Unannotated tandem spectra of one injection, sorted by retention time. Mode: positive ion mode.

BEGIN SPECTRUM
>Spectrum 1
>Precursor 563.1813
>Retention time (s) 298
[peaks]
112.090: 37
121.065: 40
183.073: 34
214.788: 41
283.866: 33
295.936: 44
322.922: 51
371.236: 58
386.463: 35
402.204: 34
402.887: 34
479.017: 36
560.317: 42
561.360: 100
END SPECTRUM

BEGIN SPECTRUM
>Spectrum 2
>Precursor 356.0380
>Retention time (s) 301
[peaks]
144.081: 100
147.140: 15
168.084: 16
185.109: 81
186.112: 16
187.116: 18
211.087: 15
212.094: 16
221.116: 15
240.126: 16
256.115: 17
282.159: 68
295.121: 16
310.154: 41
END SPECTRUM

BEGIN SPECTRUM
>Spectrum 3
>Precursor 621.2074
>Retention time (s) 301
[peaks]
263.146: 63
299.211: 74
379.138: 88
400.119: 79
481.346: 70
490.934: 68
497.783: 63
499.139: 100
550.397: 75
555.930: 74
608.095: 67
609.347: 67
618.613: 82
619.534: 70
END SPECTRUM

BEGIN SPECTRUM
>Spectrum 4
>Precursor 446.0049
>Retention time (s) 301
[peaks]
103.055: 29
132.084: 29
195.079: 100
197.056: 33
213.090: 30
218.100: 27
240.076: 31
251.876: 28
252.091: 26
267.966: 28
269.078: 44
281.079: 71
309.079: 45
326.106: 87
END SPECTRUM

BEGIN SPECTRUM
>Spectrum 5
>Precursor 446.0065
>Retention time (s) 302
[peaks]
103.053: 36
105.071: 34
117.059: 31
117.069: 37
120.084: 20
130.063: 20
132.081: 100
195.080: 99
223.074: 25
251.070: 67
253.088: 18
269.081: 54
270.085: 23
281.082: 49
END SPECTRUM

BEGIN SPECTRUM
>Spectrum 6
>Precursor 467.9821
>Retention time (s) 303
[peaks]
105.070: 28
195.080: 29
269.083: 32
309.028: 29
348.028: 32
349.035: 25
357.096: 25
365.032: 43
383.041: 100
384.047: 36
401.051: 37
402.058: 45
403.078: 25
428.147: 31
END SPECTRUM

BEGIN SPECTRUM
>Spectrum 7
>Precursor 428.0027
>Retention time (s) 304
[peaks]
105.071: 31
117.060: 35
132.080: 49
195.081: 100
196.082: 27
211.077: 33
213.088: 24
227.067: 24
251.069: 44
253.088: 28
269.080: 27
270.082: 25
281.079: 42
282.079: 24
END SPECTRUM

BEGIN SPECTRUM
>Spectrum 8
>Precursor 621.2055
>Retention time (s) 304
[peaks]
132.097: 64
173.086: 75
184.071: 63
195.153: 72
381.751: 66
383.038: 100
417.372: 83
427.755: 81
433.679: 100
525.285: 73
529.627: 67
536.640: 66
543.304: 75
557.828: 80
END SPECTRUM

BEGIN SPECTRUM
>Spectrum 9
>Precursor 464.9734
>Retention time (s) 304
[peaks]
132.081: 100
195.078: 40
223.077: 31
251.070: 38
269.079: 72
270.090: 49
281.081: 46
282.088: 54
309.072: 39
347.019: 39
365.031: 37
383.042: 77
384.049: 43
428.152: 40
END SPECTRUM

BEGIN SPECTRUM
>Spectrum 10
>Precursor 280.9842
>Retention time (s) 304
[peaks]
115.054: 71
117.071: 53
142.019: 72
143.071: 61
166.034: 100
168.060: 66
181.062: 54
183.999: 62
212.044: 54
225.086: 58
229.054: 80
237.094: 71
253.086: 67
263.039: 52
END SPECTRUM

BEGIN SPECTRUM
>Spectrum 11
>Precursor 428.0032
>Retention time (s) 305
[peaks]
105.070: 36
117.058: 29
132.081: 42
195.081: 100
213.089: 15
223.076: 26
226.092: 17
251.073: 32
253.086: 21
254.051: 20
269.080: 26
270.084: 21
281.080: 22
309.077: 16
END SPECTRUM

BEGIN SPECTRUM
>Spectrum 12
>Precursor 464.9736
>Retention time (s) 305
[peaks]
105.071: 25
130.067: 18
132.079: 49
195.084: 37
251.072: 54
269.084: 40
281.080: 44
283.122: 16
347.021: 33
360.048: 17
365.033: 57
383.043: 100
401.049: 26
428.156: 39
END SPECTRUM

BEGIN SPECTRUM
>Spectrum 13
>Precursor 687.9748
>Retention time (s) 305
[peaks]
132.082: 48
269.080: 21
281.081: 20
347.020: 31
349.031: 23
365.031: 47
383.042: 33
401.050: 25
428.146: 100
429.148: 25
468.141: 46
484.109: 31
485.107: 26
502.116: 21
END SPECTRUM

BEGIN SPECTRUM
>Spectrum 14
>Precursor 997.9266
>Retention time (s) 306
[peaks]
107.965: 27
171.797: 12
286.710: 9
468.141: 100
469.148: 37
470.152: 12
490.122: 10
493.177: 9
551.122: 11
553.125: 33
554.102: 11
554.112: 14
555.108: 11
570.122: 9
END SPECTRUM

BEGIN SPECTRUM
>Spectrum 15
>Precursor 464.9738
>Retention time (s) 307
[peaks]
105.070: 62
117.058: 75
120.079: 46
132.082: 76
226.100: 30
251.069: 55
269.087: 52
347.035: 50
348.034: 36
349.045: 36
365.034: 100
383.044: 80
401.052: 36
429.144: 45
END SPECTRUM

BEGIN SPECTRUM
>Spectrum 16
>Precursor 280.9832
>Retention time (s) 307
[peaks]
95.029: 52
115.062: 60
117.067: 100
129.079: 52
150.019: 53
151.021: 47
162.025: 46
168.085: 46
180.068: 57
187.997: 49
194.029: 56
195.082: 66
221.043: 54
226.105: 49
END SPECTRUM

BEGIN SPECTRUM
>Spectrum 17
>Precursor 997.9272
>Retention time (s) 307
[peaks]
107.967: 20
122.059: 23
209.046: 26
265.026: 20
442.130: 29
468.142: 100
469.143: 72
506.190: 23
550.071: 21
551.117: 22
553.117: 44
554.111: 30
698.147: 22
847.010: 22
END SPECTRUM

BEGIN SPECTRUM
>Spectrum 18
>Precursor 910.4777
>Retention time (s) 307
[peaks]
142.988: 8
174.995: 8
213.237: 11
364.404: 8
385.056: 7
418.199: 8
464.210: 7
466.078: 9
468.140: 100
469.148: 34
567.061: 7
582.742: 7
688.217: 8
852.731: 8
END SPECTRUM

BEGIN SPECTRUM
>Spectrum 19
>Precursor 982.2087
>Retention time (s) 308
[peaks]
158.966: 41
255.061: 40
295.977: 34
369.225: 35
377.826: 33
481.036: 33
516.844: 42
537.403: 100
538.395: 34
580.236: 52
646.852: 35
652.849: 40
686.781: 37
700.704: 35
END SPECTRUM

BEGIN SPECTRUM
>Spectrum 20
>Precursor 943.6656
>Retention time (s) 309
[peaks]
175.039: 24
214.115: 25
274.284: 33
314.074: 24
407.132: 24
407.848: 26
427.159: 55
428.159: 34
450.082: 27
531.140: 28
537.391: 100
539.402: 36
541.128: 25
671.764: 24
END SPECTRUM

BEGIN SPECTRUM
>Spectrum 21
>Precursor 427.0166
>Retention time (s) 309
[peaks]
95.048: 100
105.065: 69
112.122: 72
143.071: 72
156.078: 70
161.101: 72
165.054: 84
170.098: 72
225.026: 74
231.073: 97
251.964: 93
271.080: 70
347.054: 72
425.121: 75
END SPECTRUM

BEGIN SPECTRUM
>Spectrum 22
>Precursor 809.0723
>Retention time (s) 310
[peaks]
118.081: 5
143.072: 12
144.081: 100
145.084: 11
170.099: 7
187.120: 6
188.130: 4
191.069: 8
199.102: 6
217.082: 6
262.106: 10
405.178: 32
406.182: 22
406.311: 4
END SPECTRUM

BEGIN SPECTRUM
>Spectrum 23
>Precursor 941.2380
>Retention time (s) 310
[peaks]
217.087: 18
262.121: 17
298.090: 19
299.335: 19
427.160: 100
457.216: 18
481.655: 17
508.125: 18
537.055: 20
537.216: 18
537.392: 76
538.397: 58
541.112: 15
547.059: 17
END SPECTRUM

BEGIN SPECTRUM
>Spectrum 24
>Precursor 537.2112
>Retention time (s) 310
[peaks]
133.984: 63
144.080: 100
145.083: 58
176.073: 59
209.968: 68
223.122: 54
233.126: 51
241.072: 65
267.064: 55
276.050: 47
322.057: 73
336.068: 53
443.121: 53
472.090: 50
END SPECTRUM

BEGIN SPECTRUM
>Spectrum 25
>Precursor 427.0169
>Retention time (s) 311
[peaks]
105.917: 19
143.073: 26
144.081: 100
145.100: 16
165.052: 26
189.081: 15
215.061: 16
227.055: 20
231.074: 19
234.094: 15
237.098: 22
241.882: 16
398.098: 17
425.277: 16
END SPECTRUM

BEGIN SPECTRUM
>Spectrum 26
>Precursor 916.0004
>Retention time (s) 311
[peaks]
107.968: 15
202.942: 4
206.853: 5
213.097: 4
290.320: 4
307.182: 5
427.162: 100
428.165: 28
429.169: 8
512.140: 19
513.144: 5
541.622: 5
677.986: 5
790.003: 6
END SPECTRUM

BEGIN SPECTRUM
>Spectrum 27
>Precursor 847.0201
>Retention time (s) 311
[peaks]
160.075: 23
318.698: 26
319.334: 27
385.263: 24
405.179: 44
410.456: 24
427.162: 28
428.148: 30
429.214: 31
443.135: 100
444.144: 49
445.130: 41
446.137: 25
808.040: 24
END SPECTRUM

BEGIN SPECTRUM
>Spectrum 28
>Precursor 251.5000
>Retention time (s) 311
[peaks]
115.057: 36
130.067: 59
136.044: 37
143.077: 42
144.080: 100
147.048: 38
155.076: 41
156.017: 37
161.066: 37
185.028: 39
190.071: 41
196.061: 35
197.115: 35
231.070: 34
END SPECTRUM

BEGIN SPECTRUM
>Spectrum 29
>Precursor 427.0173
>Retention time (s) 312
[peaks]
117.068: 43
143.072: 35
144.081: 100
145.082: 34
155.086: 22
156.910: 23
165.051: 31
184.040: 22
191.072: 22
231.074: 67
238.107: 30
270.098: 25
275.033: 26
406.137: 23
END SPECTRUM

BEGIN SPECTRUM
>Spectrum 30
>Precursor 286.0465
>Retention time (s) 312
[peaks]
115.055: 80
116.059: 8
117.069: 2
135.045: 38
136.047: 4
143.050: 33
144.052: 4
151.100: 3
159.045: 9
171.045: 29
172.049: 5
173.059: 9
201.056: 100
202.057: 13
END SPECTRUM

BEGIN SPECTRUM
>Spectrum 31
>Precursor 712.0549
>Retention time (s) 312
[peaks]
238.106: 3
308.126: 12
427.163: 100
428.166: 28
429.161: 7
461.123: 2
END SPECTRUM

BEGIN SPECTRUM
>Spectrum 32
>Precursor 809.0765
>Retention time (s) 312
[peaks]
117.067: 3
143.073: 5
144.082: 100
145.085: 23
158.098: 4
170.095: 5
171.099: 4
185.795: 3
187.122: 8
191.074: 9
262.108: 6
405.182: 37
406.184: 11
407.186: 6
END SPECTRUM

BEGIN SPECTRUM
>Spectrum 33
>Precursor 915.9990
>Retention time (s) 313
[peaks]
107.967: 33
214.987: 28
226.953: 22
238.923: 22
308.124: 21
326.131: 28
347.418: 21
354.045: 24
427.167: 100
428.155: 23
428.518: 26
512.143: 41
526.134: 22
786.021: 22
END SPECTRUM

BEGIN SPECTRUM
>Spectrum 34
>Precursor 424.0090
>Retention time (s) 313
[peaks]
116.053: 15
117.066: 29
131.080: 13
137.028: 13
143.074: 38
143.954: 14
144.082: 100
145.086: 37
203.075: 26
212.035: 13
227.048: 13
258.022: 15
273.050: 16
299.067: 25
END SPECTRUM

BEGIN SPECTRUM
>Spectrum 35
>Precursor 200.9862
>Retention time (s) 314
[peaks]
110.018: 15
115.055: 100
116.052: 14
131.056: 19
143.048: 20
156.965: 11
157.072: 15
159.006: 13
159.034: 13
171.047: 19
175.975: 22
182.089: 17
187.010: 18
197.115: 19
END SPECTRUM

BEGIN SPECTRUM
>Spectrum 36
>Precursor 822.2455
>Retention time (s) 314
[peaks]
144.080: 14
290.354: 14
308.130: 28
329.247: 13
370.136: 14
378.980: 12
468.137: 20
477.955: 15
493.146: 12
512.037: 13
531.296: 13
537.390: 100
538.392: 45
689.961: 17
END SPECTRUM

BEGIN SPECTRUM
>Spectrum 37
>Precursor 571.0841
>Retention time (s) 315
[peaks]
112.077: 4
115.054: 2
135.045: 13
143.049: 9
151.098: 2
159.042: 3
171.044: 4
173.060: 10
201.055: 89
202.058: 21
286.144: 100
287.147: 22
288.147: 7
END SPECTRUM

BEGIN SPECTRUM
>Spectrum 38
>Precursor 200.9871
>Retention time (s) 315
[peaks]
101.953: 31
115.055: 100
115.096: 27
116.057: 27
121.021: 30
142.066: 31
143.047: 31
145.066: 17
158.969: 30
172.108: 20
173.059: 29
183.014: 33
183.095: 23
END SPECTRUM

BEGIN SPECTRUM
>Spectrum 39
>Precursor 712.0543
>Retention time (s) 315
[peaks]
140.048: 21
227.943: 21
231.022: 25
307.234: 23
308.121: 31
310.133: 23
325.057: 27
370.089: 48
388.109: 48
411.077: 28
427.160: 100
428.180: 26
429.173: 28
448.690: 31
END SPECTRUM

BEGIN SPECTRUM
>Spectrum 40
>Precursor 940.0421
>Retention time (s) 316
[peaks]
108.996: 14
239.095: 15
282.281: 15
308.127: 22
314.103: 12
338.180: 16
370.097: 61
371.109: 27
373.113: 12
388.110: 100
407.128: 13
430.295: 12
507.821: 18
750.687: 14
END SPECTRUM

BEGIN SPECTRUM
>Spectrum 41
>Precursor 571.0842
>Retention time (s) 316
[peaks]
112.075: 4
134.097: 3
135.046: 15
136.049: 2
143.049: 5
151.099: 2
171.046: 8
173.059: 5
201.055: 89
202.059: 17
286.144: 100
287.147: 20
288.149: 5
END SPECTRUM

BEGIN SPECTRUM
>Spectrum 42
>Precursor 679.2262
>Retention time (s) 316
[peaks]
114.146: 30
133.009: 28
256.168: 29
271.152: 30
308.124: 100
323.165: 33
377.223: 29
420.399: 29
422.159: 30
477.763: 30
545.283: 29
545.389: 38
589.752: 37
672.301: 31
END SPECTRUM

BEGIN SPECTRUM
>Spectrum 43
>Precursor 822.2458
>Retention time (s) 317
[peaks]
253.040: 13
287.145: 12
289.132: 11
308.120: 32
309.124: 10
377.153: 14
445.769: 12
463.661: 12
487.654: 11
523.808: 10
537.393: 100
538.394: 30
539.383: 23
565.123: 12
END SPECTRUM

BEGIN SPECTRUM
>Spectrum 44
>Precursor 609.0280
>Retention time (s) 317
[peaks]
264.890: 50
267.787: 45
321.011: 39
322.854: 46
324.095: 100
324.179: 33
325.089: 52
325.272: 32
405.111: 38
409.187: 42
434.160: 40
454.820: 46
486.547: 39
493.836: 40
END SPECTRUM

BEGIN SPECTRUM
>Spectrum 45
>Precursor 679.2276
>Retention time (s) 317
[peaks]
102.056: 72
122.927: 59
220.940: 56
271.151: 67
308.120: 100
310.235: 72
329.114: 60
331.219: 56
351.079: 59
493.960: 56
496.804: 56
510.494: 55
519.287: 60
641.101: 58
END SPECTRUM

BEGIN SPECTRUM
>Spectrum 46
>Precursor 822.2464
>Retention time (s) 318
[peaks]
308.123: 19
308.133: 21
309.019: 14
350.881: 14
362.257: 21
381.872: 17
438.313: 14
482.229: 16
537.391: 100
538.399: 87
538.491: 15
539.389: 15
540.404: 22
637.729: 14
END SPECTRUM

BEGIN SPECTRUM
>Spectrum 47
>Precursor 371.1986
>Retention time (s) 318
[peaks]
107.086: 12
109.104: 13
123.114: 12
156.141: 13
160.070: 12
188.953: 13
195.014: 12
203.933: 14
223.914: 11
234.889: 14
241.948: 14
268.267: 100
269.262: 41
293.142: 14
END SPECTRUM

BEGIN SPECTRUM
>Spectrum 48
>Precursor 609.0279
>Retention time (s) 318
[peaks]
176.813: 23
179.945: 28
198.000: 27
211.173: 22
262.992: 19
308.113: 19
324.097: 100
325.120: 34
325.212: 19
326.157: 19
340.906: 26
467.794: 29
473.870: 22
599.762: 34
END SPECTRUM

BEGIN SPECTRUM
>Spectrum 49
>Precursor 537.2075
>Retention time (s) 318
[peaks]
135.083: 34
215.034: 28
237.124: 28
250.176: 100
251.181: 31
253.050: 32
267.058: 32
293.084: 29
294.032: 30
308.127: 45
322.051: 25
335.897: 27
401.215: 25
402.229: 36
END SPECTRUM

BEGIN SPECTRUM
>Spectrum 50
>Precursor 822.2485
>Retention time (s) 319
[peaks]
107.968: 13
174.135: 13
226.950: 15
290.165: 11
305.969: 15
308.124: 22
327.239: 16
529.866: 16
537.396: 100
537.623: 12
538.403: 49
539.398: 21
565.132: 16
650.087: 12
END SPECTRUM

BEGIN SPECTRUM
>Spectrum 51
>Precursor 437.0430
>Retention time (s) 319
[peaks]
209.089: 61
255.080: 59
259.095: 100
269.915: 23
279.045: 51
303.118: 49
308.121: 49
327.027: 55
369.302: 58
389.058: 49
418.490: 7
END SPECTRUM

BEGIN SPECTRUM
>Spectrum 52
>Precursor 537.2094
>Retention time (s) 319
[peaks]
171.081: 53
173.086: 57
190.049: 56
229.030: 40
250.182: 49
262.031: 42
279.068: 49
290.049: 100
328.208: 61
333.080: 40
346.870: 51
369.210: 48
401.215: 46
463.255: 49
END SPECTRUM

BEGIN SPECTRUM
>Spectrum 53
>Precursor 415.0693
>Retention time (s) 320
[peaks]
103.055: 6
104.062: 8
107.089: 13
112.059: 7
115.049: 13
117.069: 5
118.900: 5
119.086: 100
133.071: 6
133.126: 7
135.080: 20
136.086: 6
171.120: 6
342.262: 6
END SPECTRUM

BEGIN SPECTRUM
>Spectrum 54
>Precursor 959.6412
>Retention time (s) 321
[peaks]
158.976: 47
272.984: 39
273.135: 40
278.207: 46
406.173: 44
437.194: 100
438.191: 43
514.815: 44
543.143: 52
549.753: 44
637.115: 43
649.203: 47
652.692: 44
683.296: 76
END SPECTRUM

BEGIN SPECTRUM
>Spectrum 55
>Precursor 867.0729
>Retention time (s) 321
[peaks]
245.253: 4
272.110: 4
290.168: 4
303.010: 4
355.053: 4
367.079: 4
370.653: 4
421.101: 4
437.198: 7
453.043: 4
453.166: 100
454.171: 35
455.169: 27
456.177: 7
END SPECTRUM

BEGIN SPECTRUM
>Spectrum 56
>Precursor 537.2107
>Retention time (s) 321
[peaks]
122.093: 55
123.097: 53
175.081: 58
215.098: 55
283.159: 48
308.027: 49
322.046: 49
328.843: 48
336.058: 100
341.034: 47
361.170: 48
437.190: 73
471.239: 69
481.167: 46
END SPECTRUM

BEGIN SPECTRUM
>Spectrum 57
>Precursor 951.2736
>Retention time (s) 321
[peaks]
235.234: 8
275.089: 5
306.007: 10
324.867: 7
427.245: 5
430.464: 6
437.005: 7
437.193: 100
437.267: 8
438.199: 31
439.956: 6
520.797: 6
537.391: 11
587.068: 5
END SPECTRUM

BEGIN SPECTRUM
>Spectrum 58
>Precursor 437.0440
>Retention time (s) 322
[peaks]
110.972: 43
119.082: 43
121.102: 47
131.174: 55
144.085: 44
152.023: 57
169.049: 50
178.126: 53
211.028: 48
222.837: 57
303.007: 45
303.124: 100
324.892: 44
370.899: 43
END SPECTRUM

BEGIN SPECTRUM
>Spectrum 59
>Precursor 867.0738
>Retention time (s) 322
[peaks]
171.982: 2
182.858: 2
225.035: 2
246.726: 3
360.202: 3
375.752: 2
398.366: 2
438.178: 3
450.298: 2
453.167: 100
454.166: 40
455.166: 20
456.171: 3
738.793: 2
END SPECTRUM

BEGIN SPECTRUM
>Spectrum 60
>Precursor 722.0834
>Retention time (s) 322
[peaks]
131.054: 15
135.011: 16
164.926: 12
221.026: 12
348.020: 14
388.999: 16
404.947: 13
436.760: 13
437.194: 100
438.199: 79
439.207: 34
501.116: 12
517.827: 15
522.903: 14
END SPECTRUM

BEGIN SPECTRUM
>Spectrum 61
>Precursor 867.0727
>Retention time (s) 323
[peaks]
135.004: 7
224.140: 9
274.000: 7
279.736: 8
280.739: 7
372.218: 7
438.183: 7
452.809: 9
453.167: 100
454.165: 44
454.382: 7
455.168: 14
480.835: 7
537.368: 9
END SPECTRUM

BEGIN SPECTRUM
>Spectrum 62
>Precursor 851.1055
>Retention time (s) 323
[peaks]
158.969: 7
177.041: 6
270.241: 6
288.989: 7
393.012: 5
402.914: 9
422.793: 7
424.883: 6
437.191: 100
438.197: 35
439.196: 12
493.145: 6
541.186: 5
559.290: 6
END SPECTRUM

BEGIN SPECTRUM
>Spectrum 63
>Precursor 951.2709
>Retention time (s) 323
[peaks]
191.040: 8
192.838: 8
306.004: 7
344.371: 8
383.935: 7
437.193: 100
437.841: 7
438.191: 15
439.185: 11
537.392: 11
565.123: 7
649.720: 7
744.895: 9
806.851: 8
END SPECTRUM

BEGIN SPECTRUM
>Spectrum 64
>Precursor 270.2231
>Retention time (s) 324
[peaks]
138.102: 25
140.990: 32
143.083: 38
144.843: 27
156.168: 25
156.191: 21
156.893: 26
158.190: 100
159.190: 29
217.081: 21
226.929: 28
237.860: 23
253.037: 25
268.308: 19
END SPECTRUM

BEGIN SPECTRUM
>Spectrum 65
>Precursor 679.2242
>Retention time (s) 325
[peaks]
244.135: 38
318.886: 34
333.181: 55
378.879: 36
409.977: 40
426.785: 45
437.084: 33
461.799: 38
504.861: 45
539.391: 47
553.123: 41
577.109: 40
669.723: 38
677.461: 100
END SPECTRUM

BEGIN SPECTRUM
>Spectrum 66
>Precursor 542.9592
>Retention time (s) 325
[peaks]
156.853: 77
186.116: 83
193.876: 83
242.896: 92
267.103: 85
282.125: 83
290.056: 88
306.934: 100
338.935: 79
342.970: 83
356.052: 77
407.165: 88
415.999: 87
481.176: 90
END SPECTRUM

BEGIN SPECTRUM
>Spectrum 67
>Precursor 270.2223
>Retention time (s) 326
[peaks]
120.957: 43
121.098: 31
156.168: 35
157.180: 39
158.188: 100
164.027: 31
186.121: 20
268.129: 35
270.225: 26
END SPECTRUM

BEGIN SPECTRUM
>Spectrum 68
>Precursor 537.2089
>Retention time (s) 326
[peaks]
107.053: 91
190.925: 69
238.871: 81
240.877: 78
259.101: 100
291.064: 64
322.036: 88
329.182: 74
341.026: 98
344.128: 78
350.068: 78
366.953: 76
377.992: 83
428.188: 66
END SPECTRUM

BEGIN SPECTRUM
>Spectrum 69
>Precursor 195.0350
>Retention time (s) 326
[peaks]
95.051: 44
101.953: 33
121.030: 100
121.109: 17
132.952: 19
138.945: 35
167.069: 51
167.159: 10
END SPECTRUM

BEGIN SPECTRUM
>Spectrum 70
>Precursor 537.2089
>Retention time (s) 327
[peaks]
111.058: 71
172.053: 62
218.918: 100
232.257: 71
248.906: 68
257.051: 61
276.937: 80
290.056: 52
322.046: 57
341.765: 71
342.837: 75
353.996: 86
386.834: 59
522.269: 66
END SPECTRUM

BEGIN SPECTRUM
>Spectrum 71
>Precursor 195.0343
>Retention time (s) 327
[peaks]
95.054: 36
121.027: 100
121.071: 4
138.954: 16
139.044: 31
149.060: 27
150.062: 25
182.041: 3
END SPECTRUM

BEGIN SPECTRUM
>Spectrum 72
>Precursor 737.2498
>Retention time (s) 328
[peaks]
156.960: 91
168.854: 93
243.019: 70
324.877: 60
326.105: 68
358.832: 68
416.843: 70
426.028: 100
437.213: 63
449.305: 79
555.775: 88
572.137: 67
597.145: 65
628.752: 65
END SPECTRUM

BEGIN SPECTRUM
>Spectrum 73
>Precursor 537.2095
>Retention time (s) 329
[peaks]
199.048: 89
254.051: 89
283.960: 78
290.062: 78
290.201: 96
294.011: 76
308.040: 100
312.165: 80
326.879: 76
334.686: 93
363.871: 80
369.221: 81
401.206: 85
529.448: 83
END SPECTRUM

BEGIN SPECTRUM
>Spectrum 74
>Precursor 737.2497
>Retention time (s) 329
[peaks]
124.077: 100
129.992: 98
149.024: 75
243.942: 100
340.258: 79
362.934: 74
375.381: 85
412.923: 77
421.799: 81
436.144: 77
440.728: 89
537.428: 91
550.906: 77
735.531: 85
END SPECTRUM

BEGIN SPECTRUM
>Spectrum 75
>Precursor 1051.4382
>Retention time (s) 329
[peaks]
107.971: 25
129.049: 17
165.063: 19
387.900: 20
409.920: 20
467.229: 17
479.801: 18
537.394: 100
538.393: 34
539.446: 17
561.085: 17
709.624: 19
737.737: 17
840.268: 19
END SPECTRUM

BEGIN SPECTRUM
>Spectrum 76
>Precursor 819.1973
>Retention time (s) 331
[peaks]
123.008: 4
151.043: 3
255.022: 3
270.922: 3
344.335: 4
388.171: 4
461.871: 3
508.323: 3
535.907: 3
537.392: 100
538.395: 31
538.468: 4
539.397: 11
540.395: 6
END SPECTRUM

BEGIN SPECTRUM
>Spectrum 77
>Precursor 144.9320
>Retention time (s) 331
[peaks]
103.954: 30
121.970: 100
END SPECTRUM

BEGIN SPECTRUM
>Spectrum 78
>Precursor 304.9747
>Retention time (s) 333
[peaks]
146.063: 32
158.059: 48
166.062: 17
182.127: 34
212.240: 100
229.002: 33
END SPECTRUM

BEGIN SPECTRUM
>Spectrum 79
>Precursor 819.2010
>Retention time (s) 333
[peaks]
279.084: 3
296.724: 3
305.077: 4
320.177: 3
337.174: 3
344.120: 3
349.178: 3
369.206: 6
402.998: 3
407.048: 3
537.392: 100
538.399: 41
539.392: 19
540.393: 4
END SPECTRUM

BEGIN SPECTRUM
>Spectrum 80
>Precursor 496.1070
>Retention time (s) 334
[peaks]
111.004: 9
151.069: 11
152.084: 8
207.019: 9
212.072: 9
290.100: 60
291.105: 25
300.735: 8
353.183: 17
356.168: 9
356.180: 8
371.194: 100
372.197: 12
373.199: 10
END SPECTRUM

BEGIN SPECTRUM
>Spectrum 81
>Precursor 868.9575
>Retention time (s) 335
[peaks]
242.211: 2
301.958: 3
305.078: 100
306.083: 14
307.083: 3
308.121: 3
310.719: 2
323.087: 19
323.151: 3
324.085: 3
327.135: 2
END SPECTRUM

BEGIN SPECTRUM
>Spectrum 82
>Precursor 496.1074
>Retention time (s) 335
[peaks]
109.048: 10
187.062: 11
190.087: 10
225.035: 11
249.114: 11
265.074: 10
290.102: 37
291.103: 11
317.140: 11
353.172: 10
371.197: 100
372.194: 21
373.202: 11
378.070: 12
END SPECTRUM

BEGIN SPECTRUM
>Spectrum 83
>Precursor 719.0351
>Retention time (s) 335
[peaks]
150.095: 9
263.182: 9
273.112: 9
279.035: 9
294.988: 8
302.892: 12
304.116: 14
331.295: 13
355.125: 8
380.885: 8
437.190: 100
438.198: 14
439.196: 9
439.227: 8
END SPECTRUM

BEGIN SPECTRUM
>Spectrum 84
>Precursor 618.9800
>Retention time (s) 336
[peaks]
191.151: 20
198.184: 29
203.248: 32
206.138: 19
242.824: 20
312.834: 25
333.087: 21
336.751: 24
337.072: 43
337.107: 100
338.104: 52
360.150: 20
438.054: 20
441.845: 20
END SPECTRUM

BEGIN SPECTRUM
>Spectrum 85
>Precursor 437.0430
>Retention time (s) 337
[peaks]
105.073: 47
107.088: 88
133.062: 100
135.083: 49
151.072: 47
152.074: 43
174.109: 43
174.126: 45
177.004: 41
182.089: 47
209.156: 44
222.977: 40
277.007: 53
289.321: 54
END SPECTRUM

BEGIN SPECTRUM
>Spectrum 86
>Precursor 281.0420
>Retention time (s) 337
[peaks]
105.070: 27
133.067: 50
178.075: 33
181.067: 48
194.081: 24
196.051: 29
224.039: 41
225.051: 56
232.938: 25
239.071: 48
240.074: 28
242.087: 32
245.811: 33
267.064: 100
END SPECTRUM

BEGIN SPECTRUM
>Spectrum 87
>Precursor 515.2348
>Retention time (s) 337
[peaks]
115.020: 37
117.063: 43
133.034: 41
133.062: 53
143.014: 100
196.995: 42
206.170: 36
216.001: 40
223.108: 48
248.922: 36
282.062: 44
333.025: 40
356.904: 36
448.686: 39
END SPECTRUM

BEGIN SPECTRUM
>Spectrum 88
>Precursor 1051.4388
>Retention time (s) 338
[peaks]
109.970: 11
376.887: 9
437.197: 17
457.204: 10
483.431: 13
517.474: 10
537.395: 100
538.403: 53
539.389: 31
539.444: 10
548.961: 12
706.099: 11
707.692: 10
768.426: 11
END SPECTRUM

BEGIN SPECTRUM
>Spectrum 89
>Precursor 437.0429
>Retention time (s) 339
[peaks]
105.041: 76
107.057: 44
133.066: 63
149.027: 83
179.904: 53
226.210: 80
303.111: 61
317.145: 53
335.149: 80
337.197: 100
347.185: 66
369.149: 49
391.137: 68
408.994: 54
END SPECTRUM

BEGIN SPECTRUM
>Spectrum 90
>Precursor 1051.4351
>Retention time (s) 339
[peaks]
323.162: 10
392.863: 11
474.164: 9
475.118: 11
497.802: 10
537.392: 100
538.400: 57
539.398: 21
580.097: 11
637.788: 13
660.464: 12
709.334: 11
792.355: 10
844.978: 10
END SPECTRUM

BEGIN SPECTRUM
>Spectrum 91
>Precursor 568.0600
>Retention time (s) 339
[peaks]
168.077: 27
185.108: 47
211.051: 31
213.100: 39
252.983: 25
275.244: 29
282.148: 25
282.173: 62
310.156: 100
311.162: 43
336.988: 31
358.139: 25
468.211: 28
538.195: 25
END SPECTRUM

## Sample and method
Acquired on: maXis
Material: natural product library compound MLS001049018
Method: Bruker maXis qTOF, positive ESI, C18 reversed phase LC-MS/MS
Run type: standard
Title: NIH Natural Products Library
MassIVE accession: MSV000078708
